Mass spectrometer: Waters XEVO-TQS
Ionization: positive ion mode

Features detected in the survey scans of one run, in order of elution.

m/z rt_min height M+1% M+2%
408.181 16.58 3.6e6 - -
125.988 16.58 3.4e6 - -
408.373 16.58 3.2e6 - -
319.200 16.58 3.2e6 - -
338.661 16.58 3.1e6 - -
432.186 16.58 2.4e6 - -
336.740 16.63 4.8e6 - -
336.676 16.63 4.0e6 - -
337.828 16.63 3.6e6 - -
142.058 16.63 3.5e6 - -
334.243 16.63 3.2e6 - -
354.344 16.63 3.1e6 - -
353.960 16.63 2.6e6 - -
279.445 16.68 4.1e6 - -
141.994 16.68 3.9e6 - -
261.008 16.68 3.4e6 - -
261.072 16.68 3.3e6 - -
364.395 16.68 3.0e6 - -
295.129 16.68 2.8e6 - -
260.816 16.68 2.8e6 - -
338.084 16.73 4.6e6 - -
182.840 16.73 4.1e6 - -
337.508 16.73 3.2e6 - -
338.533 16.79 4.7e6 - -
182.904 16.79 4.3e6 - -
358.825 16.79 3.9e6 - -
164.786 16.79 3.3e6 - -
154.158 16.79 3.3e6 - -
435.130 16.79 3.1e6 - -
260.944 16.79 3.1e6 - -
180.599 16.84 4.8e6 - -
141.866 16.84 4.4e6 - -
171.188 16.84 4.3e6 - -
182.776 16.84 4.2e6 - -
184.120 16.84 3.9e6 - -
289.944 16.84 3.6e6 - -
290.328 16.84 3.5e6 - -
166.962 16.84 3.2e6 - -
295.001 16.84 3.2e6 - -
280.085 16.84 2.8e6 - -
200.701 16.89 3.7e6 - -
337.444 16.89 3.7e6 - -
165.042 16.89 3.6e6 - -
183.992 16.89 3.4e6 - -
183.352 16.89 3.3e6 - -
153.198 16.94 4.2e6 - -
338.597 16.94 3.9e6 - -
165.682 16.94 3.6e6 - -
280.021 16.94 3.2e6 - -
260.880 17.00 3.6e6 - -
148.780 17.00 3.6e6 - -
141.930 17.00 3.5e6 - -
153.902 17.00 3.3e6 - -
228.230 17.00 3.0e6 - -
184.952 17.05 4.4e6 - -
170.868 17.05 4.2e6 - -
138.664 17.05 4.0e6 - -
224.197 17.05 3.7e6 - -
334.051 17.05 3.5e6 - -
149.164 17.05 3.4e6 - -
314.078 17.05 3.3e6 - -
207.103 17.05 3.1e6 - -
139.305 17.10 4.5e6 - -
140.393 17.10 3.7e6 - -
98.138 17.10 3.7e6 - -
228.102 17.10 3.5e6 - -
239.113 17.10 2.9e6 - -
158.255 17.16 4.3e6 - -
338.468 17.16 4.0e6 - -
224.005 17.16 3.9e6 - -
182.968 17.16 3.7e6 - -
146.603 17.16 3.6e6 - -
312.542 17.16 3.5e6 - -
184.056 17.21 4.9e6 - -
275.412 17.21 3.8e6 - -
183.160 17.21 3.7e6 - -
313.118 17.21 3.2e6 - -
313.182 17.21 3.1e6 - -
193.147 17.21 3.0e6 - -
142.186 17.26 4.0e6 - -
210.240 17.26 3.9e6 - -
167.282 17.26 3.9e6 - -
163.057 17.26 3.9e6 - -
170.996 17.26 3.7e6 - -
290.200 17.26 3.4e6 - -
83.156 17.26 3.3e6 - -
164.786 17.26 3.3e6 - -
181.751 17.31 3.8e6 - -
154.030 17.31 3.5e6 - -
122.403 17.31 3.3e6 - -
58.698 17.37 4.7e6 - -
364.395 17.37 3.7e6 - -
191.034 17.37 3.7e6 - -
210.176 17.37 3.6e6 - -
153.006 17.37 3.6e6 - -
313.246 17.37 3.5e6 - -
171.252 17.37 3.4e6 - -
162.993 17.37 3.1e6 - -
353.960 17.42 4.3e6 - -
354.088 17.42 4.0e6 - -
